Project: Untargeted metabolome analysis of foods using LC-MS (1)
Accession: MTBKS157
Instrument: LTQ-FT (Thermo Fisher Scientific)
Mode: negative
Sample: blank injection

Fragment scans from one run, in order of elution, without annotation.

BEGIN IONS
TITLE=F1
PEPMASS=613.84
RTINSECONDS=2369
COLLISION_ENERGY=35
399.96 23
436.01 25
525.85 19
528.35 100
533.38 50
556.40 38
566.81 32
567.67 44
570.32 32
578.08 40
584.84 18
590.62 58
599.26 36
613.81 25
END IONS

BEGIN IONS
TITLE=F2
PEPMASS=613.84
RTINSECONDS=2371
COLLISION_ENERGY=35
177.06 18
394.91 14
409.27 7
523.25 27
540.80 15
542.83 9
545.51 22
567.21 72
569.99 100
570.71 11
576.31 22
595.57 33
596.29 18
604.77 42
END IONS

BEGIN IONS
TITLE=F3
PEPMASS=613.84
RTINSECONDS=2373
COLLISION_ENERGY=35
418.09 16
471.86 17
483.07 42
483.99 36
541.96 37
566.73 16
568.08 19
568.83 22
577.63 21
580.84 70
595.02 24
595.73 100
604.65 52
605.29 87
END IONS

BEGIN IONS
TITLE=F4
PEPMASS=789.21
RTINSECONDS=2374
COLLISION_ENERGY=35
675.31 31
691.52 13
716.70 15
720.80 15
725.92 22
729.04 17
730.80 19
742.58 14
743.88 14
744.87 37
768.80 15
770.88 100
773.41 59
779.87 13
END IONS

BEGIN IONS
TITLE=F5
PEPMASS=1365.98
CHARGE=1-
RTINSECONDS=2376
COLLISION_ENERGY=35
1235.39 100
END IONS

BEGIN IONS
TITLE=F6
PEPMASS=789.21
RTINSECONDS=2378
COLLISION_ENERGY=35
656.95 71
673.19 29
700.92 45
703.57 57
717.63 12
740.88 66
742.86 72
746.93 15
747.98 83
752.92 38
759.75 100
766.64 37
775.83 38
787.10 59
END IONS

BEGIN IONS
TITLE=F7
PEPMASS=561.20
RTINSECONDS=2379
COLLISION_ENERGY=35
420.82 14
431.40 10
501.89 26
515.01 96
515.88 15
517.79 70
528.52 23
532.66 100
538.88 73
542.63 37
543.37 49
544.22 32
544.95 11
551.58 33
END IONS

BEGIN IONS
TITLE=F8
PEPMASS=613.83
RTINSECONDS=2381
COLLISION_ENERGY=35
442.82 48
462.21 15
507.61 16
517.42 50
542.98 39
545.27 16
567.79 57
568.64 33
575.22 18
583.32 47
591.44 100
594.18 28
595.25 51
595.97 18
END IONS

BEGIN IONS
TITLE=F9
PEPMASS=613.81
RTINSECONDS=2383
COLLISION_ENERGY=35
410.54 35
481.92 28
528.27 37
551.36 20
564.90 23
567.09 47
567.92 29
569.98 53
574.95 41
577.71 44
585.75 33
586.35 40
595.55 100
604.63 67
END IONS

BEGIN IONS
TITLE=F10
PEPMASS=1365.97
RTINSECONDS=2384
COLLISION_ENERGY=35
1230.17 100
1278.21 87
1330.13 41
END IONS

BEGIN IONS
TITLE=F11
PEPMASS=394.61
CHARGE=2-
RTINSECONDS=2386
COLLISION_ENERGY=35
189.79 9
250.75 38
276.94 19
335.20 13
336.92 14
349.02 100
351.20 53
359.24 47
366.04 8
375.40 55
376.05 68
377.16 31
379.05 18
394.76 9
END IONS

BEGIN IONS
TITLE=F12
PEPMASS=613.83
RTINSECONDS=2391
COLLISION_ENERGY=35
352.93 15
395.96 55
429.54 28
513.58 17
537.06 43
544.98 12
545.77 12
554.70 11
567.77 100
569.49 43
576.95 26
586.31 32
595.72 44
596.42 69
END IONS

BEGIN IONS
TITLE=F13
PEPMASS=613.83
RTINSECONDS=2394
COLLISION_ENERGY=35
459.44 27
464.90 8
525.89 17
534.40 19
542.88 26
567.64 100
568.99 31
570.83 16
575.45 15
577.98 10
595.71 56
597.10 18
604.69 42
613.46 10
END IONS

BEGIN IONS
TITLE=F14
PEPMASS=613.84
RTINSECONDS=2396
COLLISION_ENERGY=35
509.25 17
523.24 21
539.91 10
564.31 34
565.99 11
567.55 100
569.09 19
569.89 21
590.15 78
591.08 77
592.05 9
595.16 19
595.85 35
604.97 25
END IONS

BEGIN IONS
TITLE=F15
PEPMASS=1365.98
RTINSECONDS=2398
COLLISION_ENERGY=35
551.47 43
1205.56 55
1229.93 16
1257.84 39
1345.94 100
END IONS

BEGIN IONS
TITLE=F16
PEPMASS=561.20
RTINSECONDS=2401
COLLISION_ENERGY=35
346.39 13
386.95 30
397.97 8
441.10 14
502.12 9
506.78 8
515.09 100
515.84 20
516.50 46
525.83 15
538.63 20
542.87 63
543.82 25
552.38 41
END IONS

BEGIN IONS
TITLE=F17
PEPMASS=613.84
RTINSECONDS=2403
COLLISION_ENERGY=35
356.90 23
525.71 45
542.87 16
557.13 24
559.34 21
567.74 97
569.21 22
583.02 23
584.98 30
586.48 33
590.28 54
591.38 100
595.50 91
604.50 22
END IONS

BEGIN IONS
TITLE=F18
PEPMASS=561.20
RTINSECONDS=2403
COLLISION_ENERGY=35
238.00 14
325.39 15
465.12 22
466.19 10
485.70 12
502.05 26
502.80 17
514.80 45
515.83 22
517.88 17
540.14 14
542.94 100
543.88 15
560.82 29
END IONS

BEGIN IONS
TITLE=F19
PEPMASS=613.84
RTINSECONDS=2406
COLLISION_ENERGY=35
477.56 37
510.76 46
516.41 15
526.06 13
552.78 13
567.87 19
570.33 13
577.99 11
582.96 14
590.36 28
591.90 10
594.92 11
596.07 100
604.48 13
END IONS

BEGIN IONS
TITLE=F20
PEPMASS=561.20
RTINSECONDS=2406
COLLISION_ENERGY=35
247.10 23
381.73 34
467.13 25
469.13 81
470.93 29
474.16 34
496.80 49
514.69 33
515.92 38
517.03 22
517.90 60
525.27 73
538.58 100
545.37 47
END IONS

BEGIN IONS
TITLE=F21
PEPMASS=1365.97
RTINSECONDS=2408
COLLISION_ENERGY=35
1219.36 30
1303.60 37
1342.05 67
1348.10 100
1365.91 26
END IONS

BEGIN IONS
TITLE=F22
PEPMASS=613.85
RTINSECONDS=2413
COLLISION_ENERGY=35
335.08 35
339.98 27
342.21 25
415.01 19
500.38 38
545.72 39
549.84 21
559.35 23
561.38 76
567.70 100
569.93 64
579.87 23
595.82 45
614.02 50
END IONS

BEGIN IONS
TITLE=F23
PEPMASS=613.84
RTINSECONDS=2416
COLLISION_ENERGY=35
467.81 28
480.20 24
522.99 30
526.10 61
528.89 26
550.69 20
555.11 24
567.23 32
568.02 20
573.86 87
587.98 28
591.12 100
594.98 62
595.89 23
END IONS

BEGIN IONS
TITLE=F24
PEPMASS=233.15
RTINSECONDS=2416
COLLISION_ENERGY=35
187.06 3
189.11 9
196.91 8
215.08 100
233.26 16
END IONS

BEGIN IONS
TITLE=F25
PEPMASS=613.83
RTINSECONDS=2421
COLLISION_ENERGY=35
454.41 30
485.19 16
494.93 38
514.58 25
524.99 15
544.76 23
557.07 49
567.95 73
570.41 20
573.25 16
581.73 28
595.66 100
604.54 49
605.49 80
END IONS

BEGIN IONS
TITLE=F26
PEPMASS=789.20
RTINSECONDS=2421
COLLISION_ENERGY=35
537.04 85
675.46 36
699.76 20
701.36 43
721.94 30
743.06 68
744.23 38
745.04 22
746.99 17
771.31 100
780.14 75
END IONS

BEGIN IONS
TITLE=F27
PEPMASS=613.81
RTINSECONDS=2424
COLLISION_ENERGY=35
522.09 41
526.01 35
545.27 49
551.38 68
564.16 38
567.96 44
569.71 52
576.79 34
586.45 76
590.19 41
591.41 52
595.30 100
596.40 45
598.20 89
END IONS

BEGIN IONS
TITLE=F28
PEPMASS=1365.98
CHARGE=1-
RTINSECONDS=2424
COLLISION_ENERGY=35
1205.99 100
END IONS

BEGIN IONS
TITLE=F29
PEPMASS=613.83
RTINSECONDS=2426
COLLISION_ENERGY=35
237.71 36
482.88 31
485.50 58
500.06 36
509.98 88
517.17 57
554.44 40
567.04 100
567.71 79
569.43 47
581.06 28
581.87 92
591.09 37
596.72 31
END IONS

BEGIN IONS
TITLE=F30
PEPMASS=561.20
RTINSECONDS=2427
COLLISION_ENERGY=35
465.03 100
471.44 88
472.92 42
492.97 49
514.89 42
515.86 55
517.45 77
524.83 79
531.11 68
538.90 47
542.44 100
543.40 66
551.22 43
560.87 71
END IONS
